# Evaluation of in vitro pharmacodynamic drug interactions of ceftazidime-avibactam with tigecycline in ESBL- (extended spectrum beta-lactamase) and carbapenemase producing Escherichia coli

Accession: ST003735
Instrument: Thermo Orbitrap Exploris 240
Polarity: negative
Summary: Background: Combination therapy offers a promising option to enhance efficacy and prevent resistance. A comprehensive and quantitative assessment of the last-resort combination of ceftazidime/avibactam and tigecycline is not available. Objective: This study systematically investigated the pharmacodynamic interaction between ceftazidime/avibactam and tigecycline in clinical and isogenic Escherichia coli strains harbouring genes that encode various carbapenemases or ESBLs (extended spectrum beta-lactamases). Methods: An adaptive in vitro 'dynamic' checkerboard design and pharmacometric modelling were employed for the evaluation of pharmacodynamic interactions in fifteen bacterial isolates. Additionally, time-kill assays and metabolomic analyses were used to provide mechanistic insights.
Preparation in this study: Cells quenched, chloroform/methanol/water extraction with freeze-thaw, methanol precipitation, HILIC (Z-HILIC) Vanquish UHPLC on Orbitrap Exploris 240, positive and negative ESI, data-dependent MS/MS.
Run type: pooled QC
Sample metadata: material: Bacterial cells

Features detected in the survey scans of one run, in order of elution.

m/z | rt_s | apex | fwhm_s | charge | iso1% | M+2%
78.959 | 797 | 8.5e4 | 53 | - | - | -
146.966 | 797 | 4.6e5 | 7 | - | - | -
278.001 | 799 | 2.0e5 | 34 | - | - | -
83.025 | 800 | 5.3e5 | 4 | - | - | -
96.970 | 800 | 5.0e5 | 6 | - | - | -
106.041 | 800 | 3.6e5 | 3 | - | - | -
460.205 | 800 | 1.1e5 | 7 | 1 | 25 | -
250.982 | 801 | 2.3e5 | 32 | 1 | 4 | 42
208.935 | 801 | 4.2e5 | 36 | - | - | -
155.002 | 802 | 6.3e5 | 7 | - | - | -
83.025 | 803 | 4.7e5 | 6 | - | - | -
553.224 | 803 | 2.2e5 | 6 | 1 | 23 | -
106.041 | 803 | 2.0e5 | 2 | - | - | -
569.198 | 804 | 8.7e4 | 6 | 1 | 22 | -
210.932 | 805 | 1.7e5 | 34 | - | - | -
96.960 | 806 | 1.5e6 | 3 | - | - | -
83.025 | 806 | 3.9e5 | 4 | - | - | -
191.020 | 806 | 3.2e5 | 3 | - | - | -
61.018 | 807 | 1.9e6 | 3 | - | - | -
241.058 | 807 | 9.7e5 | 4 | 1 | 9 | -
133.014 | 807 | 9.6e5 | 6 | - | - | -
259.023 | 807 | 5.4e5 | 6 | 1 | 7 | -
237.953 | 808 | 1.4e5 | 9 | - | - | -
61.018 | 808 | 1.9e6 | 4 | - | - | -
191.020 | 808 | 1.0e6 | 3 | 1 | 6 | -
236.953 | 808 | 9.5e5 | 20 | 1 | 3 | 4
116.929 | 808 | 7.6e5 | 27 | - | - | -
132.868 | 808 | 2.5e5 | 38 | - | - | -
149.009 | 808 | 2.0e5 | 8 | - | - | -
205.036 | 808 | 1.9e5 | 6 | - | - | -
147.030 | 808 | 1.6e5 | 19 | - | - | -
273.891 | 808 | 1.5e5 | 5 | 1 | 24 | -
339.026 | 808 | 1.4e5 | 3 | - | - | -
98.956 | 808 | 1.3e5 | 5 | - | - | -
311.169 | 808 | 1.1e5 | 5 | - | - | -
274.873 | 808 | 1.1e5 | 3 | - | - | -
196.905 | 808 | 9.0e4 | 7 | - | - | -
195.906 | 809 | 1.4e6 | 6 | 1 | 9 | 2
134.895 | 809 | 1.1e6 | 15 | - | - | -
133.014 | 809 | 1.1e6 | 6 | - | - | -
174.938 | 809 | 4.8e5 | 3 | - | - | -
192.912 | 809 | 4.2e5 | 6 | - | - | -
196.895 | 809 | 2.4e5 | 4 | - | - | -
252.915 | 809 | 2.3e5 | 3 | - | - | -
196.903 | 809 | 2.0e5 | 5 | - | - | -
236.988 | 809 | 1.8e5 | 4 | - | - | -
138.971 | 809 | 1.5e5 | 5 | - | - | -
265.148 | 809 | 1.2e5 | 5 | 1 | 17 | -
216.910 | 809 | 1.1e5 | 5 | - | - | -
822.961 | 809 | 9.1e4 | 11 | 1 | 24 | -
325.185 | 809 | 8.2e4 | 5 | 1 | 15 | -
133.992 | 810 | 1.5e5 | 12 | - | - | -
170.833 | 811 | 1.3e5 | 13 | - | - | -
83.025 | 811 | 5.2e5 | 8 | - | - | -
106.041 | 811 | 3.7e5 | 3 | - | - | -
168.836 | 811 | 9.2e4 | 12 | - | - | -
823.295 | 811 | 8.6e4 | 9 | - | - | -
822.626 | 812 | 1.0e5 | 9 | - | - | -
61.018 | 813 | 1.9e6 | 3 | - | - | -
141.017 | 814 | 2.1e6 | 6 | - | - | -
386.017 | 814 | 1.5e5 | 8 | 1 | 10 | -
61.018 | 815 | 1.9e6 | 4 | - | - | -
106.041 | 815 | 2.5e5 | 3 | - | - | -
61.018 | 816 | 1.8e6 | 3 | - | - | -
134.895 | 816 | 7.0e5 | 3 | - | - | -
146.966 | 816 | 2.4e5 | 4 | - | - | -
286.912 | 818 | 2.1e5 | 19 | - | - | -
258.039 | 818 | 2.1e5 | 9 | 1 | 7 | -
232.925 | 818 | 1.3e5 | 20 | - | - | -
61.018 | 819 | 1.9e6 | 5 | - | - | -
235.954 | 819 | 2.2e5 | 24 | - | - | -
141.017 | 820 | 2.2e6 | 9 | - | - | -
134.895 | 820 | 6.1e5 | 4 | - | - | -
96.970 | 820 | 3.5e5 | 11 | - | - | -
133.014 | 820 | 7.5e5 | 7 | - | - | -
313.931 | 822 | 2.7e5 | 16 | - | - | -
184.986 | 822 | 6.1e5 | 5 | 1 | 3 | 1
65.015 | 822 | 2.5e5 | 31 | - | - | -
517.227 | 823 | 1.1e5 | 7 | 1 | 22 | -
61.018 | 824 | 1.8e6 | 3 | - | - | -
278.001 | 824 | 1.7e5 | 24 | - | - | -
133.014 | 825 | 8.7e5 | 4 | - | - | -
73.030 | 825 | 4.1e5 | 2 | - | - | -
179.038 | 825 | 1.7e5 | 12 | - | - | -
252.979 | 825 | 9.5e4 | 25 | - | - | -
106.041 | 825 | 2.6e5 | 2 | - | - | -
61.018 | 826 | 1.8e6 | 4 | - | - | -
146.966 | 826 | 3.3e5 | 8 | - | - | -
250.982 | 826 | 2.3e5 | 25 | - | - | -
208.935 | 826 | 5.1e5 | 24 | - | - | -
210.932 | 826 | 2.1e5 | 24 | - | - | -
61.018 | 827 | 1.9e6 | 8 | - | - | -
288.909 | 827 | 8.4e4 | 21 | - | - | -
809.292 | 828 | 1.4e5 | 11 | - | - | -
134.895 | 831 | 7.5e5 | 12 | - | - | -
808.623 | 831 | 1.8e5 | 11 | 3 | 124 | -
429.088 | 831 | 4.2e5 | 21 | - | - | -
356.087 | 831 | 1.0e5 | 5 | 1 | 18 | -
340.113 | 832 | 2.2e5 | 6 | 1 | 15 | -
220.971 | 832 | 8.8e4 | 27 | - | - | -
61.018 | 833 | 1.9e6 | 3 | - | - | -
73.030 | 833 | 4.4e5 | 8 | - | - | -
147.030 | 833 | 9.6e4 | 14 | - | - | -
356.172 | 834 | 8.6e4 | 27 | - | - | -
274.141 | 835 | 2.8e5 | 5 | 1 | 13 | -
155.002 | 836 | 7.2e5 | 32 | - | - | -
73.030 | 836 | 4.8e5 | 19 | - | - | -
83.025 | 836 | 4.7e5 | 9 | - | - | -
89.024 | 836 | 4.6e5 | 98 | - | - | -
427.124 | 838 | 4.6e5 | 9 | 1 | 19 | 9
779.342 | 838 | 3.5e5 | 5 | 1 | 36 | 10
489.093 | 838 | 2.4e5 | 6 | 1 | 24 | -
149.009 | 838 | 1.9e5 | 6 | - | - | -
487.135 | 838 | 1.0e5 | 7 | 1 | 24 | -
505.989 | 838 | 1.1e6 | 11 | 1 | 12 | 4
411.150 | 838 | 9.8e5 | 9 | 1 | 17 | 3
191.020 | 838 | 8.7e5 | 8 | 1 | 7 | -
445.088 | 838 | 5.4e5 | 6 | 1 | 19 | 39
132.868 | 838 | 3.4e5 | 19 | - | - | -
205.035 | 838 | 1.8e5 | 11 | 1 | 10 | -
801.324 | 838 | 1.8e5 | 6 | 1 | 37 | 11
136.863 | 838 | 1.2e5 | 4 | - | - | -
97.293 | 838 | 1.0e5 | 6 | - | - | -
61.018 | 839 | 2.2e6 | 9 | - | - | -
426.023 | 840 | 2.0e5 | 13 | 1 | 13 | -
83.025 | 840 | 5.6e5 | 5 | - | - | -
65.015 | 840 | 2.4e5 | 12 | - | - | -
236.988 | 840 | 2.2e5 | 9 | - | - | -
389.271 | 840 | 1.6e5 | 8 | - | - | -
234.976 | 840 | 9.2e4 | 16 | - | - | -
386.121 | 840 | 9.0e4 | 6 | - | - | -
106.041 | 841 | 2.7e5 | 3 | - | - | -
263.475 | 841 | 1.6e5 | 11 | 2 | 23 | -
341.147 | 841 | 1.6e5 | 5 | 1 | 11 | -
449.106 | 841 | 1.3e5 | 12 | 1 | 19 | -
433.132 | 841 | 1.4e5 | 13 | 1 | 20 | -
337.078 | 842 | 2.0e5 | 9 | 1 | 14 | -
179.038 | 842 | 1.8e5 | 23 | - | - | -
527.970 | 842 | 8.8e4 | 15 | 1 | 15 | -
134.895 | 843 | 6.4e5 | 10 | - | - | -
156.991 | 845 | 3.6e5 | 101 | - | - | -
195.906 | 845 | 4.2e5 | 13 | 1 | 10 | -
141.017 | 846 | 2.0e6 | 21 | - | - | -
402.012 | 846 | 8.8e5 | 8 | 1 | 10 | -
192.912 | 846 | 1.4e5 | 13 | - | - | -
423.994 | 846 | 8.4e4 | 7 | - | - | -
208.935 | 847 | 6.2e5 | 11 | - | - | -
272.883 | 847 | 4.6e5 | 10 | - | - | -
210.932 | 847 | 2.5e5 | 11 | - | - | -
235.954 | 847 | 2.5e5 | 11 | - | - | -
273.883 | 847 | 9.0e4 | 9 | 1 | 14 | -
275.089 | 848 | 1.8e5 | 6 | 1 | 11 | -
106.041 | 848 | 2.4e5 | 3 | - | - | -
65.015 | 848 | 2.1e5 | 6 | - | - | -
286.912 | 849 | 2.1e5 | 9 | - | - | -
313.931 | 850 | 2.6e5 | 10 | - | - | -
288.909 | 850 | 8.4e4 | 9 | - | - | -
61.018 | 851 | 1.9e6 | 4 | - | - | -
155.002 | 851 | 6.9e5 | 8 | - | - | -
146.966 | 851 | 3.4e5 | 8 | - | - | -
604.070 | 851 | 2.2e5 | 5 | 1 | 17 | 4
172.958 | 852 | 5.3e5 | 11 | - | - | -
620.053 | 852 | 2.9e5 | 6 | 1 | 20 | 5
61.018 | 855 | 2.0e6 | 5 | - | - | -
255.108 | 855 | 8.4e4 | 16 | - | - | -
73.030 | 856 | 4.6e5 | 8 | - | - | -
131.083 | 856 | 2.1e5 | 9 | 1 | 7 | -
539.388 | 856 | 1.7e5 | 6 | - | - | -
375.219 | 856 | 1.3e5 | 8 | - | - | -
569.345 | 856 | 1.1e5 | 6 | - | - | -
395.234 | 856 | 1.1e5 | 9 | - | - | -
160.083 | 856 | 1.0e5 | 16 | - | - | -
397.213 | 856 | 8.1e4 | 9 | - | - | -
61.018 | 856 | 1.9e6 | 4 | - | - | -
136.100 | 856 | 6.6e5 | 9 | - | - | -
178.121 | 856 | 6.1e5 | 3 | - | - | -
261.128 | 856 | 3.7e5 | 15 | - | - | -
65.015 | 856 | 3.0e5 | 12 | - | - | -
381.239 | 856 | 2.4e5 | 9 | - | - | -
359.257 | 856 | 2.0e5 | 7 | - | - | -
174.108 | 856 | 1.7e5 | 9 | - | - | -
533.368 | 856 | 1.5e5 | 6 | - | - | -
575.365 | 856 | 1.0e5 | 9 | - | - | -
353.237 | 856 | 1.0e5 | 8 | - | - | -
162.098 | 857 | 1.9e5 | 9 | - | - | -
180.122 | 857 | 1.6e5 | 9 | - | - | -
179.130 | 857 | 9.5e4 | 9 | - | - | -
742.068 | 858 | 5.0e5 | 7 | 1 | 26 | 7
179.121 | 858 | 8.8e4 | 8 | - | - | -
277.102 | 858 | 1.2e5 | 14 | - | - | -
61.018 | 859 | 1.9e6 | 2 | - | - | -
133.014 | 860 | 2.2e6 | 3 | - | - | -
179.038 | 860 | 2.1e5 | 11 | - | - | -
237.083 | 860 | 1.1e5 | 16 | - | - | -
61.018 | 861 | 1.9e6 | 4 | - | - | -
106.041 | 862 | 3.6e5 | 5 | - | - | -
444.057 | 862 | 1.0e5 | 32 | 2 | 30 | -
146.966 | 863 | 4.8e5 | 19 | - | - | -
61.018 | 864 | 1.9e6 | 3 | - | - | -
134.895 | 866 | 3.3e5 | 4 | - | - | -
61.018 | 866 | 1.8e6 | 3 | - | - | -
141.017 | 867 | 1.8e6 | 48 | - | - | -
89.024 | 868 | 4.4e5 | 28 | - | - | -
61.018 | 868 | 1.8e6 | 2 | - | - | -
73.030 | 868 | 4.4e5 | 5 | - | - | -
179.038 | 869 | 1.7e5 | 11 | - | - | -
61.018 | 870 | 1.9e6 | 7 | - | - | -
184.986 | 871 | 3.8e5 | 22 | - | - | -
83.025 | 871 | 5.9e5 | 32 | - | - | -
134.895 | 871 | 4.3e5 | 6 | - | - | -
106.041 | 871 | 3.8e5 | 2 | - | - | -
65.015 | 871 | 2.7e5 | 22 | - | - | -
136.892 | 871 | 1.3e5 | 19 | - | - | -
91.030 | 871 | 1.2e5 | 272 | - | - | -
78.959 | 872 | 3.7e5 | 5 | - | - | -
611.145 | 873 | 2.1e5 | 7 | 1 | 25 | 11
783.219 | 873 | 1.0e5 | 6 | 1 | 32 | -
134.895 | 874 | 4.4e5 | 5 | - | - | -
191.020 | 874 | 4.3e5 | 6 | - | - | -
305.069 | 874 | 2.5e5 | 8 | 2 | 23 | -
205.036 | 874 | 1.6e5 | 6 | 1 | 9 | -
166.975 | 875 | 8.8e5 | 6 | 1 | 4 | -
195.906 | 875 | 4.2e5 | 9 | 1 | 9 | -
106.041 | 875 | 3.3e5 | 2 | - | - | -
115.004 | 875 | 1.6e5 | 31 | - | - | -
179.038 | 875 | 1.6e5 | 4 | - | - | -
244.953 | 875 | 1.6e5 | 4 | - | - | -
192.912 | 875 | 1.4e5 | 11 | - | - | -
78.959 | 875 | 6.5e5 | 4 | - | - | -
246.062 | 875 | 6.5e5 | 8 | 1 | 9 | -
228.052 | 875 | 2.8e5 | 7 | 1 | 10 | -
155.002 | 876 | 7.2e5 | 34 | - | - | -
61.018 | 876 | 1.8e6 | 4 | - | - | -
442.018 | 876 | 5.0e5 | 9 | 1 | 11 | -
482.962 | 878 | 2.0e5 | 11 | 1 | 15 | -
61.018 | 878 | 1.9e6 | 4 | - | - | -
73.030 | 879 | 4.5e5 | 14 | - | - | -
83.025 | 880 | 4.4e5 | 3 | - | - | -
325.084 | 880 | 2.3e5 | 8 | - | - | -
319.064 | 880 | 1.1e5 | 8 | - | - | -
160.083 | 880 | 9.1e4 | 10 | - | - | -
61.018 | 881 | 1.9e6 | 3 | - | - | -
150.115 | 881 | 2.1e5 | 8 | - | - | -
249.096 | 881 | 1.0e5 | 11 | - | - | -
209.077 | 881 | 8.6e4 | 11 | - | - | -
172.958 | 881 | 7.5e5 | 27 | - | - | -
233.122 | 881 | 3.1e5 | 12 | - | - | -
227.102 | 881 | 1.5e5 | 11 | - | - | -
236.096 | 881 | 9.2e4 | 9 | - | - | -
146.966 | 882 | 7.1e5 | 6 | - | - | -
61.018 | 883 | 1.9e6 | 5 | - | - | -
83.025 | 883 | 4.2e5 | 3 | - | - | -
65.015 | 885 | 2.2e5 | 6 | - | - | -
146.966 | 886 | 6.1e5 | 4 | - | - | -
106.041 | 887 | 2.9e5 | 9 | - | - | -
83.025 | 888 | 4.9e5 | 6 | - | - | -
289.010 | 889 | 1.5e5 | 6 | 2 | 22 | -
630.104 | 889 | 8.2e4 | 6 | 2 | 49 | -
61.018 | 890 | 1.8e6 | 3 | - | - | -
579.027 | 890 | 8.1e5 | 6 | 1 | 17 | 5
402.996 | 890 | 2.6e5 | 6 | 1 | 10 | -
601.009 | 890 | 1.4e5 | 7 | 1 | 21 | -
300.001 | 890 | 9.3e4 | 6 | - | - | -
61.018 | 891 | 1.8e6 | 3 | - | - | -
146.966 | 893 | 6.2e5 | 12 | - | - | -
61.018 | 895 | 1.9e6 | 5 | - | - | -
65.015 | 895 | 2.3e5 | 34 | - | - | -
314.931 | 896 | 1.1e5 | 47 | - | - | -
355.978 | 897 | 9.6e4 | 31 | - | - | -
61.018 | 900 | 1.8e6 | 4 | - | - | -
313.931 | 901 | 3.0e5 | 22 | - | - | -
83.025 | 901 | 5.4e5 | 6 | - | - | -
106.041 | 901 | 2.5e5 | 3 | - | - | -
66.186 | 901 | 8.1e4 | 4 | - | - | -
89.024 | 902 | 4.5e5 | 44 | - | - | -
133.014 | 903 | 2.1e6 | 5 | - | - | -
763.696 | 903 | 1.7e5 | 6 | 2 | 66 | -
61.018 | 905 | 1.9e6 | 3 | - | - | -
116.929 | 906 | 6.4e5 | 7 | - | - | -
179.038 | 906 | 1.9e5 | 54 | - | - | -
66.241 | 906 | 1.1e5 | 4 | - | - | -
66.186 | 907 | 3.4e5 | 4 | - | - | -
136.892 | 907 | 1.5e5 | 46 | - | - | -
61.018 | 908 | 2.1e6 | 5 | - | - | -
134.895 | 908 | 5.5e5 | 5 | - | - | -
636.623 | 908 | 1.9e5 | 11 | 1 | 24 | -
133.992 | 908 | 1.2e5 | 17 | - | - | -
73.030 | 908 | 4.7e5 | 27 | - | - | -
625.632 | 908 | 3.2e5 | 9 | 2 | 53 | -
644.610 | 908 | 9.4e4 | 8 | 2 | 48 | -
606.655 | 909 | 1.0e6 | 8 | 2 | 46 | -
191.020 | 909 | 5.1e5 | 4 | 1 | 8 | -
614.641 | 909 | 5.0e5 | 9 | 2 | 44 | -
66.186 | 909 | 3.8e5 | 4 | - | - | -
617.645 | 909 | 3.7e5 | 9 | 2 | 48 | -
66.241 | 909 | 1.7e5 | 4 | - | - | -
628.636 | 909 | 1.4e5 | 11 | 2 | 61 | -
236.988 | 909 | 1.2e5 | 5 | - | - | -
129.019 | 909 | 8.6e4 | 7 | - | - | -
205.036 | 910 | 2.9e5 | 6 | - | - | -
306.077 | 910 | 2.0e5 | 9 | - | - | -
637.125 | 910 | 9.8e4 | 9 | 2 | 47 | -
633.619 | 910 | 9.4e4 | 8 | 2 | 44 | -
597.669 | 910 | 8.3e4 | 9 | 2 | 37 | -
155.002 | 911 | 8.2e5 | 33 | - | - | -
83.025 | 911 | 5.3e5 | 19 | - | - | -
173.004 | 911 | 8.8e4 | 233 | - | - | -
61.018 | 912 | 1.8e6 | 3 | - | - | -
844.722 | 913 | 4.9e5 | 7 | 2 | 60 | -
855.713 | 913 | 8.1e4 | 5 | 2 | 65 | -
61.018 | 913 | 2.0e6 | 9 | - | - | -
141.017 | 913 | 1.7e6 | 4 | - | - | -
180.924 | 913 | 9.3e4 | 135 | - | - | -
763.696 | 914 | 1.3e5 | 7 | - | - | -
355.978 | 915 | 9.9e4 | 35 | - | - | -
60.017 | 916 | 2.2e6 | 4 | 1 | 2 | -
146.966 | 916 | 3.3e5 | 6 | - | - | -
61.018 | 918 | 1.9e6 | 4 | - | - | -
132.868 | 918 | 2.4e5 | 109 | - | - | -
61.018 | 921 | 1.7e6 | 2 | - | - | -
61.018 | 923 | 1.8e6 | 3 | - | - | -
61.018 | 924 | 1.9e6 | 4 | - | - | -
439.086 | 925 | 2.2e5 | 9 | - | - | -
860.220 | 925 | 1.7e5 | 8 | 2 | 62 | -
116.929 | 926 | 5.4e5 | 11 | - | - | -
61.018 | 927 | 1.9e6 | 4 | - | - | -
438.585 | 927 | 6.6e5 | 10 | 1 | 12 | -
155.002 | 928 | 7.9e5 | 6 | - | - | -
240.871 | 928 | 2.7e5 | 14 | - | - | -
234.872 | 928 | 1.6e5 | 17 | - | - | -
159.894 | 928 | 1.3e5 | 8 | - | - | -
314.931 | 928 | 1.1e5 | 36 | - | - | -
236.871 | 928 | 1.1e5 | 16 | - | - | -
194.906 | 928 | 2.2e6 | 25 | - | - | -
162.894 | 928 | 2.0e5 | 15 | - | - | -
160.893 | 928 | 1.3e5 | 15 | - | - | -
133.014 | 929 | 1.1e6 | 3 | - | - | -
237.871 | 929 | 1.8e5 | 12 | - | - | -
156.895 | 929 | 1.1e5 | 16 | - | - | -
239.872 | 929 | 1.0e5 | 14 | - | - | -
560.145 | 929 | 9.5e4 | 8 | 2 | 53 | -
238.870 | 930 | 1.7e5 | 17 | - | - | -
164.896 | 930 | 8.1e4 | 16 | - | - | -
242.873 | 930 | 1.0e5 | 14 | - | - | -
83.025 | 931 | 5.0e5 | 12 | - | - | -
133.014 | 932 | 1.3e6 | 4 | - | - | -
61.018 | 933 | 1.8e6 | 11 | - | - | -
106.041 | 933 | 2.7e5 | 7 | - | - | -
65.015 | 933 | 2.6e5 | 9 | - | - | -
155.002 | 935 | 7.7e5 | 4 | - | - | -
116.929 | 936 | 5.3e5 | 3 | - | - | -
156.991 | 936 | 3.4e5 | 11 | - | - | -
179.038 | 936 | 1.7e5 | 7 | - | - | -
313.931 | 938 | 3.4e5 | 36 | - | - | -
481.978 | 938 | 1.2e5 | 13 | - | - | -
829.226 | 938 | 8.1e4 | 6 | 1 | 29 | -
141.017 | 939 | 1.7e6 | 16 | - | - | -
133.014 | 941 | 1.6e6 | 8 | - | - | -
179.038 | 941 | 1.9e5 | 14 | - | - | -
432.559 | 943 | 2.3e5 | 21 | - | - | -
141.017 | 943 | 1.7e6 | 7 | - | - | -
116.929 | 943 | 5.5e5 | 23 | - | - | -
278.001 | 943 | 2.6e5 | 169 | - | - | -
61.018 | 945 | 1.9e6 | 8 | - | - | -
524.627 | 945 | 2.4e5 | 7 | 2 | 46 | -
840.698 | 945 | 9.6e4 | 6 | 1 | 39 | -
133.014 | 946 | 1.9e6 | 5 | - | - | -
614.147 | 946 | 8.4e4 | 6 | 3 | 68 | -
133.014 | 948 | 2.2e6 | 2 | - | - | -
155.002 | 948 | 8.5e5 | 17 | - | - | -
166.984 | 948 | 2.2e5 | 60 | - | - | -
220.971 | 948 | 2.1e5 | 21 | - | - | -
668.165 | 949 | 5.1e5 | 6 | 3 | 74 | -
60.018 | 949 | 9.8e4 | 11 | - | - | -
306.077 | 950 | 1.5e5 | 9 | 1 | 15 | -
222.968 | 950 | 9.3e4 | 24 | - | - | -
61.018 | 950 | 1.8e6 | 6 | - | - | -
106.041 | 950 | 2.9e5 | 4 | - | - | -
65.015 | 950 | 2.5e5 | 11 | - | - | -
156.991 | 952 | 3.3e5 | 26 | - | - | -
247.990 | 952 | 8.3e4 | 95 | - | - | -
61.018 | 954 | 1.8e6 | 4 | - | - | -
179.038 | 954 | 1.8e5 | 27 | - | - | -
250.982 | 955 | 5.6e5 | 176 | - | - | -
121.030 | 955 | 1.7e5 | 336 | - | - | -
133.014 | 956 | 2.0e6 | 6 | - | - | -
141.017 | 956 | 1.7e6 | 85 | - | - | -
65.015 | 956 | 2.2e5 | 2 | - | - | -
155.002 | 957 | 7.9e5 | 12 | - | - | -
65.015 | 960 | 1.9e5 | 4 | - | - | -
133.014 | 961 | 2.0e6 | 4 | - | - | -
83.025 | 965 | 5.9e5 | 21 | - | - | -
165.020 | 965 | 4.5e5 | 118 | - | - | -
65.015 | 965 | 2.0e5 | 7 | - | - | -
61.018 | 966 | 1.7e6 | 3 | - | - | -
116.929 | 966 | 5.7e5 | 7 | - | - | -
155.002 | 967 | 7.9e5 | 4 | - | - | -
252.979 | 968 | 2.2e5 | 174 | - | - | -
61.018 | 968 | 1.8e6 | 4 | - | - | -
719.500 | 969 | 1.1e5 | 7 | 3 | 74 | -
